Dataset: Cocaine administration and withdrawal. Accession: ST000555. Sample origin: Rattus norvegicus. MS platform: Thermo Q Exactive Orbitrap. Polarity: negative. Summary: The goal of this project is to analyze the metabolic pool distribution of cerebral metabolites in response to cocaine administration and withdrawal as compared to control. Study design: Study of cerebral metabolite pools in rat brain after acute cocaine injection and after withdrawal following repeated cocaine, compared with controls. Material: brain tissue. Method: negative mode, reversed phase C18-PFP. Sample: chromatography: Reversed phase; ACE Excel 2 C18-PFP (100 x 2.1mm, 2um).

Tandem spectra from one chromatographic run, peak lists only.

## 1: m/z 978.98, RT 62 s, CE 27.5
mz:503.33 ab:2.8, mz:587.09 ab:3.4, mz:604.51 ab:1.3, mz:665.01 ab:21.7, mz:707.25 ab:7.6, mz:766.83 ab:8.8, mz:827.18 ab:100.0, mz:859.73 ab:1.3

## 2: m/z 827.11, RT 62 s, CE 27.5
mz:323.08 ab:6.0, mz:340.95 ab:10.7, mz:442.98 ab:9.5, mz:485.19 ab:5.3, mz:503.03 ab:55.4, mz:586.99 ab:15.0, mz:665.06 ab:100.0, mz:707.22 ab:10.4, mz:749.05 ab:37.8, mz:766.94 ab:21.3

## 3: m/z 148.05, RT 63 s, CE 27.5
mz:71.03 ab:0.6, mz:100.02 ab:39.1, mz:119.12 ab:1.3, mz:119.90 ab:0.6, mz:129.02 ab:7.8, mz:147.91 ab:100.0

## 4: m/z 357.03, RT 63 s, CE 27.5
mz:274.99 ab:1.8, mz:277.11 ab:100.0, mz:278.09 ab:11.9

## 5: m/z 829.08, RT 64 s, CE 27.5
mz:323.05 ab:31.8, mz:502.96 ab:52.7, mz:503.97 ab:10.2, mz:586.97 ab:24.3, mz:604.87 ab:11.3, mz:665.04 ab:100.0, mz:666.20 ab:30.0, mz:707.28 ab:9.6, mz:749.08 ab:19.5, mz:766.98 ab:15.6

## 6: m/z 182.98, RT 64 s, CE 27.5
mz:139.01 ab:2.1, mz:164.97 ab:100.0

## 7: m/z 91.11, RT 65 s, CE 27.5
mz:58.98 ab:4.8, mz:71.00 ab:9.2, mz:88.99 ab:3.7, mz:90.90 ab:100.0

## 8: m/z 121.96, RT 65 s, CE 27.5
mz:77.87 ab:9.7, mz:121.88 ab:100.0

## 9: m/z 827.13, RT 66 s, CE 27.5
mz:341.11 ab:15.8, mz:442.96 ab:7.0, mz:503.12 ab:59.5, mz:545.30 ab:9.2, mz:587.02 ab:17.9, mz:605.02 ab:10.7, mz:665.02 ab:100.0, mz:707.26 ab:14.5, mz:749.12 ab:31.3, mz:766.90 ab:23.5

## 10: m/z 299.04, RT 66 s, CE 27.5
mz:166.94 ab:100.0, mz:167.99 ab:1.6

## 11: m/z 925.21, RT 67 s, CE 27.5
mz:340.90 ab:28.4, mz:383.09 ab:21.7, mz:442.83 ab:21.0, mz:503.06 ab:87.9, mz:545.27 ab:30.5, mz:587.05 ab:23.6, mz:665.06 ab:100.0, mz:707.18 ab:56.6, mz:708.08 ab:20.5, mz:749.08 ab:44.5

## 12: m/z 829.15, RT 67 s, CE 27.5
mz:340.84 ab:11.0, mz:503.01 ab:52.9, mz:504.09 ab:42.1, mz:587.97 ab:11.6, mz:665.00 ab:77.4, mz:666.10 ab:100.0, mz:749.05 ab:15.3, mz:750.07 ab:34.3, mz:766.92 ab:11.7, mz:768.00 ab:26.9

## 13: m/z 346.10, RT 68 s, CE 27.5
mz:210.91 ab:100.0

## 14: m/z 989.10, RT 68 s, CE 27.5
mz:323.11 ab:16.5, mz:587.05 ab:10.1, mz:604.90 ab:8.9, mz:664.46 ab:6.8, mz:665.15 ab:28.7, mz:707.36 ab:20.9, mz:749.10 ab:17.5, mz:767.04 ab:13.7, mz:827.18 ab:100.0, mz:911.19 ab:17.7

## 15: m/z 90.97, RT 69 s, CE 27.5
mz:59.01 ab:6.4, mz:70.94 ab:9.9, mz:88.93 ab:4.8, mz:91.03 ab:100.0

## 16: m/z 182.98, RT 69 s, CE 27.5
mz:138.89 ab:3.1, mz:164.99 ab:100.0

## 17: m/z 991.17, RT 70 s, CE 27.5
mz:485.16 ab:69.1, mz:486.22 ab:56.1, mz:606.02 ab:17.9, mz:665.10 ab:40.2, mz:666.09 ab:57.4, mz:750.12 ab:27.1, mz:827.28 ab:72.8, mz:828.08 ab:100.0, mz:912.12 ab:35.5, mz:930.05 ab:14.8

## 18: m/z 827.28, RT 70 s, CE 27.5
mz:340.91 ab:12.5, mz:383.07 ab:57.1, mz:485.13 ab:47.8, mz:503.00 ab:58.8, mz:545.25 ab:46.2, mz:605.09 ab:36.5, mz:647.18 ab:22.9, mz:665.13 ab:100.0, mz:749.00 ab:33.2, mz:809.17 ab:16.8

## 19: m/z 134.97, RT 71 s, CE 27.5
mz:91.03 ab:1.3, mz:91.96 ab:3.9, mz:134.96 ab:100.0

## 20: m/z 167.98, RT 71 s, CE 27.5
mz:108.99 ab:1.8, mz:117.83 ab:1.3, mz:123.89 ab:100.0, mz:138.90 ab:1.2, mz:148.00 ab:75.1, mz:148.93 ab:2.5, mz:151.06 ab:1.5, mz:168.03 ab:3.0

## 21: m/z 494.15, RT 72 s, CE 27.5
mz:160.97 ab:48.9, mz:179.05 ab:16.7, mz:276.17 ab:31.2, mz:277.15 ab:58.3, mz:326.13 ab:100.0, mz:367.65 ab:18.8, mz:413.21 ab:21.3, mz:434.08 ab:33.5, mz:464.20 ab:31.9, mz:476.14 ab:15.0

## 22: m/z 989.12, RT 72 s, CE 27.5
mz:485.30 ab:54.2, mz:503.01 ab:10.2, mz:605.04 ab:26.4, mz:664.99 ab:84.3, mz:707.24 ab:10.0, mz:749.10 ab:24.2, mz:767.05 ab:8.2, mz:827.07 ab:100.0, mz:869.30 ab:8.6, mz:911.20 ab:25.5

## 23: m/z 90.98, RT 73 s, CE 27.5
mz:58.99 ab:8.7, mz:70.90 ab:12.4, mz:88.85 ab:4.7, mz:91.04 ab:100.0

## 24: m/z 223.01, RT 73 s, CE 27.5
mz:205.03 ab:28.3, mz:205.94 ab:100.0

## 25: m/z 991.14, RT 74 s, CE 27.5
mz:485.24 ab:34.4, mz:486.19 ab:25.2, mz:665.06 ab:47.4, mz:666.08 ab:88.6, mz:750.09 ab:22.4, mz:827.16 ab:39.6, mz:828.10 ab:100.0, mz:911.58 ab:15.7, mz:912.26 ab:33.7, mz:930.07 ab:19.3

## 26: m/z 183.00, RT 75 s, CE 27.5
mz:138.95 ab:3.4, mz:165.02 ab:100.0

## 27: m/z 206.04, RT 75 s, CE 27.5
mz:108.03 ab:9.4, mz:144.06 ab:2.3, mz:160.01 ab:3.7, mz:161.05 ab:3.4, mz:162.06 ab:100.0, mz:176.32 ab:2.2, mz:177.11 ab:9.9, mz:177.93 ab:2.3, mz:187.02 ab:2.0, mz:188.11 ab:64.6

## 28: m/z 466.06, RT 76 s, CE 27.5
mz:146.94 ab:1.9, mz:162.04 ab:6.3, mz:187.96 ab:2.9, mz:205.25 ab:5.0, mz:205.94 ab:20.2, mz:223.00 ab:100.0

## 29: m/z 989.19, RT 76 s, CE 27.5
mz:485.19 ab:23.4, mz:503.14 ab:14.7, mz:545.25 ab:12.4, mz:605.00 ab:27.9, mz:665.04 ab:100.0, mz:749.08 ab:22.7, mz:766.97 ab:10.6, mz:826.96 ab:82.6, mz:911.16 ab:20.8, mz:928.97 ab:11.7

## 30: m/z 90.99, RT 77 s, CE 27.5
mz:59.00 ab:6.3, mz:70.91 ab:11.0, mz:88.98 ab:5.0, mz:90.91 ab:100.0

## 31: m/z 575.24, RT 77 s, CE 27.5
mz:221.17 ab:18.0, mz:272.11 ab:7.4, mz:331.16 ab:9.0, mz:336.29 ab:7.1, mz:494.07 ab:11.2, mz:496.15 ab:7.9, mz:515.32 ab:25.6, mz:536.20 ab:100.0, mz:545.20 ab:63.1, mz:555.97 ab:10.8

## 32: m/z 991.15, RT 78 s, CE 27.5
mz:605.95 ab:21.4, mz:665.03 ab:60.5, mz:666.11 ab:99.8, mz:749.26 ab:20.9, mz:750.11 ab:34.2, mz:827.29 ab:59.0, mz:828.12 ab:100.0, mz:912.17 ab:56.2, mz:929.94 ab:21.5, mz:972.18 ab:22.4

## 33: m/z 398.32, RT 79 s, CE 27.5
mz:162.02 ab:1.7, mz:175.03 ab:3.5, mz:176.04 ab:1.4, mz:218.03 ab:100.0, mz:219.04 ab:11.6

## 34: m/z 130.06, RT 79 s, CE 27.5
mz:130.13 ab:100.0

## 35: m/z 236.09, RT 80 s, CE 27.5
mz:192.05 ab:100.0

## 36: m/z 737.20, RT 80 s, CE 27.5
mz:575.20 ab:10.8, mz:596.34 ab:14.8, mz:617.08 ab:13.4, mz:626.15 ab:10.9, mz:656.05 ab:100.0, mz:656.76 ab:2.8, mz:677.31 ab:63.5, mz:698.21 ab:71.5, mz:698.97 ab:2.6, mz:707.09 ab:62.6

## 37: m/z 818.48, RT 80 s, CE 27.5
mz:626.15 ab:5.0, mz:656.14 ab:26.1, mz:677.35 ab:25.1, mz:698.27 ab:21.9, mz:707.18 ab:14.3, mz:737.15 ab:100.0, mz:737.96 ab:10.2, mz:758.23 ab:69.7, mz:779.18 ab:76.1, mz:788.21 ab:46.6

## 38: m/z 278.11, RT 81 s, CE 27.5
mz:101.05 ab:7.1, mz:116.07 ab:13.1, mz:158.17 ab:7.4, mz:161.04 ab:9.0, mz:188.09 ab:100.0, mz:200.05 ab:3.4, mz:218.10 ab:12.3, mz:230.06 ab:45.9, mz:260.00 ab:11.1

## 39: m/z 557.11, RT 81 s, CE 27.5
mz:188.07 ab:12.5, mz:200.03 ab:1.2, mz:218.07 ab:1.0, mz:230.10 ab:4.3, mz:278.05 ab:100.0

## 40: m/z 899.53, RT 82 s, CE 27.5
mz:698.25 ab:11.2, mz:737.24 ab:30.5, mz:737.86 ab:9.5, mz:758.44 ab:23.7, mz:779.33 ab:23.4, mz:818.32 ab:100.0, mz:839.31 ab:43.4, mz:839.94 ab:9.9, mz:860.35 ab:72.6, mz:869.32 ab:34.4

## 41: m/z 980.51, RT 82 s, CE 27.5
mz:779.30 ab:16.4, mz:818.35 ab:76.0, mz:839.40 ab:29.7, mz:860.32 ab:41.9, mz:869.26 ab:21.8, mz:899.32 ab:100.0, mz:900.10 ab:21.0, mz:920.49 ab:57.1, mz:941.42 ab:79.4, mz:950.20 ab:23.3

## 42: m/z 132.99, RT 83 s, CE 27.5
mz:132.55 ab:2.1, mz:133.17 ab:100.0

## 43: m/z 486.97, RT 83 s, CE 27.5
mz:200.06 ab:3.1, mz:243.03 ab:100.0

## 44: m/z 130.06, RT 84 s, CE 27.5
mz:130.08 ab:100.0

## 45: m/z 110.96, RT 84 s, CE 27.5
mz:110.91 ab:100.0

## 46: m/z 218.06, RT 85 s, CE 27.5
mz:87.91 ab:100.0, mz:146.03 ab:7.9

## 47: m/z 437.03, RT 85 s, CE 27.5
mz:218.19 ab:100.0

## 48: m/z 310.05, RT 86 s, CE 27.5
mz:101.02 ab:1.5, mz:147.94 ab:8.3, mz:160.94 ab:3.2, mz:190.04 ab:2.2, mz:220.03 ab:100.0, mz:232.18 ab:2.2, mz:250.05 ab:6.1, mz:262.07 ab:59.6, mz:291.49 ab:1.6, mz:292.11 ab:6.4

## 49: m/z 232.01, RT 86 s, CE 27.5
mz:79.86 ab:3.8, mz:80.92 ab:4.8, mz:151.02 ab:3.6, mz:151.97 ab:100.0, mz:152.99 ab:7.5

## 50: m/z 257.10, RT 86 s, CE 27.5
mz:124.96 ab:100.0

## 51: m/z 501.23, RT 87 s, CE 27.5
mz:391.10 ab:5.1, mz:409.14 ab:5.7, mz:421.21 ab:11.1, mz:427.16 ab:6.1, mz:439.16 ab:12.8, mz:465.14 ab:22.1, mz:466.29 ab:6.7, mz:471.22 ab:23.2, mz:483.20 ab:100.0, mz:484.22 ab:22.9

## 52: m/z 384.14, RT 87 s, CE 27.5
mz:129.01 ab:7.4, mz:134.09 ab:3.9, mz:134.95 ab:100.0, mz:136.09 ab:6.4, mz:176.06 ab:21.3, mz:188.06 ab:26.3, mz:248.11 ab:69.7, mz:248.99 ab:5.7, mz:254.04 ab:17.6, mz:283.02 ab:4.9

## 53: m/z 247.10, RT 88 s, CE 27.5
mz:117.98 ab:100.0, mz:127.99 ab:55.1

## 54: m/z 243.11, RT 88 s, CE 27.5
mz:116.06 ab:1.1, mz:125.09 ab:1.4, mz:155.30 ab:1.0, mz:156.11 ab:2.1, mz:180.10 ab:5.2, mz:198.14 ab:100.0, mz:199.13 ab:2.9, mz:200.06 ab:5.3, mz:201.07 ab:16.3, mz:226.18 ab:2.8

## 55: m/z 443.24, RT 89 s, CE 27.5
mz:326.19 ab:84.4, mz:327.18 ab:14.5, mz:355.24 ab:13.4, mz:357.22 ab:21.9, mz:381.20 ab:49.5, mz:399.20 ab:68.9, mz:400.39 ab:23.1, mz:401.20 ab:100.0, mz:402.32 ab:21.1, mz:425.10 ab:25.7

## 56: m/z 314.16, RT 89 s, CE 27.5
mz:151.97 ab:100.0

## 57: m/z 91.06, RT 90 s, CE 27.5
mz:58.87 ab:8.1, mz:70.94 ab:9.9, mz:88.98 ab:5.4, mz:90.91 ab:100.0

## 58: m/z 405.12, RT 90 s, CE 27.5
mz:182.93 ab:23.8, mz:221.10 ab:29.8, mz:225.04 ab:100.0, mz:290.20 ab:17.5, mz:295.20 ab:19.1, mz:333.23 ab:19.0, mz:341.10 ab:23.9, mz:360.29 ab:60.4, mz:385.90 ab:52.9, mz:387.18 ab:64.8

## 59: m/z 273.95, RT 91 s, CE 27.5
mz:93.12 ab:2.0, mz:171.02 ab:17.0, mz:172.93 ab:67.2, mz:173.91 ab:4.9, mz:176.07 ab:100.0, mz:176.99 ab:11.3, mz:192.05 ab:5.3, mz:193.95 ab:19.7, mz:211.04 ab:6.1, mz:256.10 ab:6.4

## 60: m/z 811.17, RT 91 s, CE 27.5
mz:405.16 ab:100.0

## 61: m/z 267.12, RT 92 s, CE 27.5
mz:135.10 ab:100.0

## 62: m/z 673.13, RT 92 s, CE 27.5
mz:267.04 ab:76.0, mz:405.09 ab:100.0

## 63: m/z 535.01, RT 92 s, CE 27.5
mz:267.17 ab:100.0

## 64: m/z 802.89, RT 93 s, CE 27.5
mz:267.07 ab:58.2, mz:534.97 ab:100.0, mz:535.61 ab:1.5

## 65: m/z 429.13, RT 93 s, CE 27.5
mz:134.90 ab:100.0

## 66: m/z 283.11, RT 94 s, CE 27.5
mz:150.31 ab:4.4, mz:150.97 ab:100.0, mz:152.00 ab:5.4

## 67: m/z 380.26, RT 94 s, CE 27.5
mz:146.06 ab:2.5, mz:178.96 ab:1.4, mz:200.06 ab:2.6, mz:251.20 ab:2.2, mz:263.13 ab:5.2, mz:290.10 ab:3.5, mz:308.12 ab:100.0, mz:309.17 ab:13.6, mz:362.19 ab:21.6, mz:363.21 ab:3.9

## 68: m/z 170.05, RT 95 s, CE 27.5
mz:58.01 ab:3.3, mz:66.90 ab:13.9, mz:99.97 ab:1.5, mz:108.01 ab:2.1, mz:125.89 ab:66.1, mz:127.92 ab:100.0, mz:141.95 ab:14.0, mz:151.03 ab:1.0, mz:169.98 ab:3.0

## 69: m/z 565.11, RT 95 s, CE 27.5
mz:282.11 ab:100.0

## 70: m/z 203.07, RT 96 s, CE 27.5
mz:96.91 ab:4.2, mz:104.96 ab:1.4, mz:121.00 ab:4.2, mz:122.96 ab:49.3, mz:124.03 ab:3.5, mz:160.04 ab:3.4, mz:172.98 ab:100.0, mz:173.96 ab:9.1, mz:185.04 ab:1.8, mz:203.06 ab:8.0

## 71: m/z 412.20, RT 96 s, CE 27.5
mz:128.00 ab:6.5, mz:135.03 ab:28.2, mz:135.99 ab:1.1, mz:283.00 ab:100.0, mz:284.14 ab:8.1

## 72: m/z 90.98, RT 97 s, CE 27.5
mz:58.96 ab:6.2, mz:71.00 ab:9.4, mz:88.89 ab:3.8, mz:90.90 ab:100.0

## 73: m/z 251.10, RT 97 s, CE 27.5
mz:121.01 ab:2.0, mz:134.98 ab:100.0, mz:136.06 ab:6.9, mz:161.02 ab:4.3, mz:205.94 ab:1.6, mz:207.00 ab:1.1, mz:232.96 ab:3.2

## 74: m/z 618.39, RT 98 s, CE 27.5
mz:230.18 ab:1.4, mz:274.18 ab:8.9, mz:371.18 ab:1.5, mz:496.34 ab:1.4, mz:556.30 ab:2.1, mz:557.29 ab:1.0, mz:600.34 ab:100.0, mz:601.40 ab:20.3

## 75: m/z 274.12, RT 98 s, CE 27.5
mz:173.10 ab:10.8, mz:230.11 ab:100.0

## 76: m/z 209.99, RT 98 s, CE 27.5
mz:192.02 ab:100.0

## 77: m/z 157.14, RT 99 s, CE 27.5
mz:113.00 ab:1.5, mz:115.05 ab:100.0, mz:116.10 ab:2.0, mz:139.02 ab:1.7, mz:157.10 ab:47.7

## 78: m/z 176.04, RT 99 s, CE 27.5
mz:132.16 ab:0.6, mz:133.01 ab:0.5, mz:146.96 ab:0.7, mz:147.97 ab:6.5, mz:148.93 ab:1.4, mz:156.91 ab:0.7, mz:175.99 ab:100.0

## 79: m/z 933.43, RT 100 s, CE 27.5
mz:743.37 ab:6.6, mz:744.40 ab:2.9, mz:761.36 ab:2.9, mz:762.54 ab:1.1, mz:841.37 ab:1.9, mz:842.46 ab:1.0, mz:897.33 ab:4.6, mz:898.36 ab:2.5, mz:915.41 ab:100.0, mz:916.34 ab:42.6

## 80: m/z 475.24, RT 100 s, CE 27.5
mz:223.05 ab:1.2, mz:241.00 ab:100.0, mz:242.01 ab:4.4, mz:314.17 ab:1.5, mz:377.12 ab:1.1, mz:444.40 ab:1.1, mz:456.09 ab:3.0, mz:457.15 ab:2.8

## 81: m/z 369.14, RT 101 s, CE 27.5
mz:181.08 ab:14.1, mz:199.08 ab:60.8, mz:202.06 ab:56.0, mz:243.00 ab:60.7, mz:249.01 ab:17.1, mz:261.05 ab:46.5, mz:271.05 ab:20.9, mz:279.16 ab:15.6, mz:296.03 ab:11.5, mz:352.04 ab:100.0

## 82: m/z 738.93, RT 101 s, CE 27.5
mz:243.06 ab:1.4, mz:261.22 ab:1.6, mz:296.14 ab:1.0, mz:307.99 ab:1.0, mz:352.01 ab:3.7, mz:369.16 ab:100.0, mz:628.49 ab:3.3, mz:641.14 ab:1.6, mz:671.19 ab:1.0, mz:721.30 ab:1.0

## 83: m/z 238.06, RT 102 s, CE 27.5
mz:194.06 ab:100.0, mz:195.05 ab:1.2

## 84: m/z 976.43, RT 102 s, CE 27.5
mz:446.35 ab:1.7, mz:544.27 ab:1.6, mz:896.52 ab:1.1, mz:914.44 ab:7.2, mz:915.50 ab:3.0, mz:932.45 ab:3.7, mz:940.50 ab:4.4, mz:941.45 ab:1.4, mz:958.48 ab:100.0, mz:959.43 ab:28.6

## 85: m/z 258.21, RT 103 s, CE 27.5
mz:99.97 ab:14.7, mz:124.93 ab:22.8, mz:139.05 ab:11.4, mz:167.02 ab:9.6, mz:196.11 ab:29.2, mz:201.00 ab:9.4, mz:214.18 ab:16.3, mz:215.14 ab:5.5, mz:240.07 ab:100.0, mz:241.20 ab:13.5

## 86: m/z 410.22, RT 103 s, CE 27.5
mz:229.09 ab:4.0, mz:273.00 ab:7.4, mz:290.05 ab:100.0, mz:333.18 ab:1.4, mz:349.25 ab:4.8, mz:375.09 ab:2.2, mz:392.15 ab:20.5, mz:393.11 ab:81.2

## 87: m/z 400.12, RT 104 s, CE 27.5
mz:194.01 ab:66.7, mz:238.17 ab:4.0, mz:272.19 ab:1.8, mz:283.18 ab:3.3, mz:284.17 ab:4.7, mz:355.01 ab:1.9, mz:356.11 ab:100.0, mz:357.10 ab:1.3, mz:381.20 ab:1.3, mz:382.25 ab:1.1

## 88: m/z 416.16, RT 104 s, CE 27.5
mz:125.08 ab:100.0, mz:126.04 ab:5.9, mz:157.94 ab:5.9, mz:175.99 ab:9.0, mz:223.08 ab:7.5, mz:230.11 ab:32.7, mz:290.02 ab:25.2, mz:373.07 ab:36.3, mz:374.18 ab:33.5, mz:399.06 ab:18.6

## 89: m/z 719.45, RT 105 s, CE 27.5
mz:416.43 ab:1.1, mz:452.24 ab:1.1, mz:496.25 ab:4.2, mz:497.38 ab:1.2, mz:657.38 ab:3.1, mz:701.31 ab:100.0, mz:702.37 ab:29.2

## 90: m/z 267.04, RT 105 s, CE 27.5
mz:193.98 ab:6.3, mz:206.03 ab:63.1, mz:207.10 ab:5.6, mz:221.92 ab:2.3, mz:223.06 ab:15.1, mz:224.10 ab:2.2, mz:249.95 ab:100.0, mz:251.01 ab:10.6

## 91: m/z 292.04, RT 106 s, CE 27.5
mz:101.04 ab:5.5, mz:130.00 ab:14.8, mz:161.01 ab:7.4, mz:172.01 ab:4.4, mz:201.97 ab:100.0, mz:214.16 ab:3.4, mz:232.04 ab:10.1, mz:244.02 ab:43.3, mz:274.03 ab:8.1

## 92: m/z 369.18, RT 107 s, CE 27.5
mz:169.18 ab:9.0, mz:181.07 ab:11.1, mz:199.07 ab:39.2, mz:202.08 ab:35.5, mz:243.12 ab:33.1, mz:248.98 ab:11.0, mz:261.10 ab:22.4, mz:271.19 ab:9.1, mz:279.06 ab:11.3, mz:352.06 ab:100.0

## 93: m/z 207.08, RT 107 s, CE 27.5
mz:189.98 ab:100.0

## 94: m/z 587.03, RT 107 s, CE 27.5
mz:172.20 ab:1.9, mz:201.95 ab:20.3, mz:203.07 ab:11.7, mz:214.06 ab:1.3, mz:226.07 ab:1.9, mz:243.98 ab:5.7, mz:245.09 ab:3.8, mz:292.08 ab:100.0, mz:293.03 ab:98.1, mz:569.43 ab:1.0

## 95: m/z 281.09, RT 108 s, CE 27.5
mz:92.03 ab:1.3, mz:134.84 ab:100.0, mz:136.02 ab:6.0, mz:176.05 ab:1.7, mz:191.10 ab:6.5, mz:200.98 ab:2.4, mz:219.11 ab:1.3, mz:231.05 ab:2.3, mz:249.09 ab:7.5, mz:263.05 ab:6.6

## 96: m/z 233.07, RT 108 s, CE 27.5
mz:80.99 ab:2.7, mz:96.85 ab:2.2, mz:153.02 ab:100.0, mz:154.09 ab:3.6

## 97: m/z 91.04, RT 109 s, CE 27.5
mz:59.02 ab:5.9, mz:70.97 ab:8.8, mz:88.92 ab:3.8, mz:90.88 ab:100.0

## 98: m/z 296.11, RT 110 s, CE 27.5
mz:132.92 ab:8.3, mz:149.98 ab:100.0, mz:150.94 ab:5.7, mz:164.07 ab:3.9, mz:190.99 ab:3.8, mz:205.99 ab:10.2, mz:207.07 ab:1.3, mz:215.99 ab:1.2, mz:264.05 ab:5.5, mz:278.09 ab:4.0

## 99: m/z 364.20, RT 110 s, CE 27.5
mz:146.05 ab:1.3, mz:147.03 ab:1.3, mz:217.05 ab:2.5, mz:277.10 ab:100.0, mz:278.19 ab:9.2, mz:319.02 ab:1.6

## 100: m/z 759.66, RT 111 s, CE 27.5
mz:718.79 ab:4.1, mz:719.60 ab:6.7, mz:728.23 ab:28.7, mz:728.96 ab:5.6, mz:732.12 ab:3.3, mz:737.09 ab:5.0, mz:738.00 ab:2.5, mz:741.09 ab:100.0, mz:742.04 ab:26.9, mz:750.08 ab:82.2

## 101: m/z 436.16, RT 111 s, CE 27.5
mz:274.02 ab:11.2, mz:302.19 ab:4.2, mz:316.30 ab:4.2, mz:346.23 ab:100.0, mz:347.12 ab:9.9, mz:376.08 ab:11.7, mz:392.15 ab:8.8, mz:416.97 ab:6.7, mz:418.14 ab:12.2, mz:419.22 ab:4.2

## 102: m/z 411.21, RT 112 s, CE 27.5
mz:127.96 ab:100.0, mz:128.90 ab:3.1, mz:133.91 ab:71.3, mz:276.15 ab:1.1, mz:281.90 ab:17.1, mz:283.06 ab:1.1, mz:367.12 ab:1.8, mz:368.08 ab:2.1, mz:392.07 ab:1.6, mz:393.32 ab:1.3

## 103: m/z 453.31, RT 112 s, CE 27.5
mz:187.04 ab:4.5, mz:213.05 ab:6.0, mz:221.08 ab:11.4, mz:230.99 ab:100.0, mz:232.05 ab:8.3, mz:303.12 ab:3.4, mz:337.18 ab:12.2, mz:343.18 ab:5.8, mz:434.06 ab:3.1, mz:435.21 ab:12.2

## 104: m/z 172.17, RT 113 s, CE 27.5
mz:72.94 ab:2.1, mz:153.97 ab:100.0, mz:172.08 ab:19.9

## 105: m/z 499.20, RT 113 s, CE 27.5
mz:179.02 ab:5.2, mz:210.06 ab:4.4, mz:226.03 ab:12.1, mz:253.95 ab:14.9, mz:258.23 ab:2.4, mz:272.05 ab:100.0, mz:273.17 ab:6.4, mz:370.00 ab:2.1, mz:480.21 ab:1.4, mz:481.10 ab:4.1

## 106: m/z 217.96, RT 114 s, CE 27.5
mz:172.19 ab:1.2, mz:174.03 ab:100.0

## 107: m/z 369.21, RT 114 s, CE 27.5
mz:199.07 ab:57.7, mz:202.04 ab:56.9, mz:243.03 ab:52.6, mz:249.04 ab:23.4, mz:261.13 ab:57.4, mz:271.08 ab:48.4, mz:279.17 ab:35.0, mz:333.20 ab:31.0, mz:350.97 ab:32.7, mz:352.13 ab:100.0

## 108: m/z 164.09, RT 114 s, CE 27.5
mz:71.99 ab:1.4, mz:147.12 ab:100.0, mz:163.96 ab:41.6

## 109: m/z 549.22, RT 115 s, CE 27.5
mz:190.08 ab:31.4, mz:192.06 ab:12.9, mz:196.00 ab:21.4, mz:310.15 ab:27.6, mz:343.11 ab:13.8, mz:352.08 ab:54.8, mz:353.22 ab:11.3, mz:354.06 ab:49.3, mz:358.13 ab:71.9, mz:387.03 ab:100.0

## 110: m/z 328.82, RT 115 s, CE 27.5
mz:147.02 ab:1.2, mz:163.97 ab:100.0, mz:284.21 ab:3.4, mz:284.94 ab:1.7

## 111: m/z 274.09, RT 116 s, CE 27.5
mz:192.08 ab:10.1, mz:194.03 ab:100.0, mz:195.12 ab:9.4

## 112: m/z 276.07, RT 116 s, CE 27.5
mz:80.86 ab:1.5, mz:192.07 ab:5.5, mz:193.22 ab:13.6, mz:194.01 ab:47.6, mz:195.04 ab:100.0, mz:196.12 ab:9.3

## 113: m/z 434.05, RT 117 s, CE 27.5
mz:192.08 ab:33.3, mz:193.10 ab:4.6, mz:241.01 ab:100.0, mz:242.09 ab:4.8, mz:272.07 ab:1.8, mz:354.16 ab:65.4, mz:355.20 ab:9.4, mz:416.11 ab:2.4, mz:417.25 ab:1.5, mz:427.28 ab:1.5

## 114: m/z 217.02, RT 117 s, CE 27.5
mz:79.92 ab:6.6, mz:80.90 ab:13.2, mz:96.86 ab:3.5, mz:137.00 ab:100.0, mz:138.04 ab:8.4, mz:153.06 ab:1.3, mz:217.09 ab:7.7

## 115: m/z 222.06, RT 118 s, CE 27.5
mz:178.03 ab:100.0

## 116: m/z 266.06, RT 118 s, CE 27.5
mz:133.98 ab:100.0, mz:222.11 ab:2.4

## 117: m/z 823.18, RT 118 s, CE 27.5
mz:554.36 ab:4.8, mz:783.24 ab:14.3, mz:792.19 ab:60.7, mz:793.04 ab:7.8, mz:796.12 ab:7.1, mz:799.25 ab:4.8, mz:801.17 ab:10.0, mz:804.93 ab:93.3, mz:805.58 ab:100.0, mz:813.96 ab:24.9

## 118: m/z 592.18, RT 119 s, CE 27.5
mz:176.10 ab:3.3, mz:193.05 ab:13.5, mz:237.02 ab:87.5, mz:238.88 ab:10.4, mz:354.19 ab:12.9, mz:401.25 ab:5.4, mz:533.10 ab:100.0, mz:573.31 ab:11.1, mz:574.28 ab:7.5, mz:575.13 ab:4.4
